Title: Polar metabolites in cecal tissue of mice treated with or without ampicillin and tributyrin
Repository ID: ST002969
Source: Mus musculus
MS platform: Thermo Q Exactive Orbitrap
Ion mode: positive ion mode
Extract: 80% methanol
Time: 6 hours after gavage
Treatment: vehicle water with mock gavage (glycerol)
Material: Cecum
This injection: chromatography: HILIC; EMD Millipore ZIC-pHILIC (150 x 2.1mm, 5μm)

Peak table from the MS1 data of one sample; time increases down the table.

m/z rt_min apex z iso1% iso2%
126.034 6.03 5.1e4 - - -
184.097 6.03 4.6e4 - - -
112.039 6.03 3.8e4 - - -
111.055 6.06 1.2e5 - - -
174.022 6.09 1.1e5 - - -
172.097 6.09 6.1e4 - - -
199.169 6.09 4.3e4 - - -
245.113 6.09 4.0e4 - - -
306.181 6.09 4.0e4 - - -
118.122 6.13 1.9e5 - - -
314.181 6.13 1.2e5 - - -
152.071 6.13 6.6e4 - - -
85.076 6.13 4.4e4 - - -
74.071 6.13 3.5e4 - - -
74.060 6.16 3.4e5 - - -
300.120 6.16 1.2e5 - - -
252.109 6.16 4.1e4 - - -
182.081 6.16 4.1e4 - - -
243.134 6.16 3.7e4 - - -
147.092 6.16 3.6e4 - - -
481.400 6.16 4.5e5 1 35 7
151.110 6.19 3.9e5 - - -
158.098 6.19 2.9e5 1 11 -
193.123 6.19 1.5e5 - - -
176.109 6.19 1.4e5 - - -
228.090 6.19 1.1e5 - - -
307.203 6.19 1.0e5 - - -
278.222 6.19 7.4e4 - - -
157.102 6.19 6.8e4 - - -
342.202 6.19 4.9e4 - - -
400.244 6.19 4.9e4 - - -
310.147 6.19 4.9e4 - - -
186.185 6.19 4.3e4 - - -
584.396 6.19 1.6e5 1 33 6
488.375 6.19 5.2e4 - - -
566.386 6.19 4.4e4 - - -
583.399 6.19 3.9e4 - - -
73.001 6.22 3.4e5 - - -
391.284 6.22 9.1e4 - - -
176.128 6.22 8.6e4 - - -
193.133 6.22 5.5e4 - - -
187.107 6.22 4.3e4 - - -
128.082 6.22 4.2e4 - - -
169.133 6.22 4.0e4 - - -
290.269 6.22 3.9e4 - - -
144.138 6.22 3.8e4 - - -
236.113 6.22 3.7e4 - - -
225.123 6.22 3.7e4 - - -
240.196 6.22 3.5e4 - - -
155.118 6.22 3.4e4 - - -
230.248 6.25 6.6e4 - - -
228.123 6.25 5.8e4 - - -
129.102 6.25 4.9e4 - - -
263.139 6.28 4.9e4 - - -
196.080 6.28 3.9e4 - - -
647.426 6.29 1.3e5 - - -
798.539 6.29 3.4e4 - - -
355.263 6.31 4.1e5 1 28 -
276.196 6.31 3.8e5 - - -
240.142 6.31 1.8e5 - - -
203.139 6.31 7.3e4 - - -
171.138 6.31 4.7e4 - - -
170.092 6.31 3.8e4 - - -
171.102 6.31 3.5e4 - - -
855.537 6.32 1.6e5 - - -
671.426 6.32 4.1e4 - - -
454.353 6.32 3.9e4 - - -
447.250 6.35 2.9e5 1 26 -
642.364 6.35 1.9e5 - - -
799.571 6.35 1.3e5 1 51 -
602.404 6.35 7.6e4 1 37 13
648.429 6.35 6.3e4 1 26 -
124.076 6.37 6.9e4 - - -
107.070 6.37 6.1e4 - - -
856.540 6.38 8.5e4 - - -
498.342 6.38 4.7e4 1 26 -
658.338 6.38 4.3e4 - - -
313.176 6.41 5.9e4 - - -
431.276 6.41 3.7e4 - - -
150.077 6.41 3.6e4 - - -
198.112 6.44 5.0e4 - - -
204.087 6.44 4.3e4 - - -
186.124 6.44 3.2e4 - - -
643.367 6.44 6.4e4 1 23 -
554.325 6.44 4.2e4 1 27 -
137.046 6.47 5.9e4 - - -
231.123 6.47 4.9e4 - - -
424.305 6.47 3.7e4 - - -
681.386 6.47 1.0e5 1 33 -
697.360 6.47 4.9e4 1 43 -
85.028 6.50 6.6e4 - - -
174.055 6.53 8.0e4 - - -
230.102 6.53 3.5e4 - - -
548.300 6.54 4.3e4 1 30 -
637.442 6.54 4.3e4 1 42 -
492.186 6.54 3.7e4 1 23 -
99.055 6.56 3.1e5 - - -
81.045 6.56 1.1e5 - - -
122.071 6.56 4.2e4 - - -
510.342 6.57 3.5e4 1 32 -
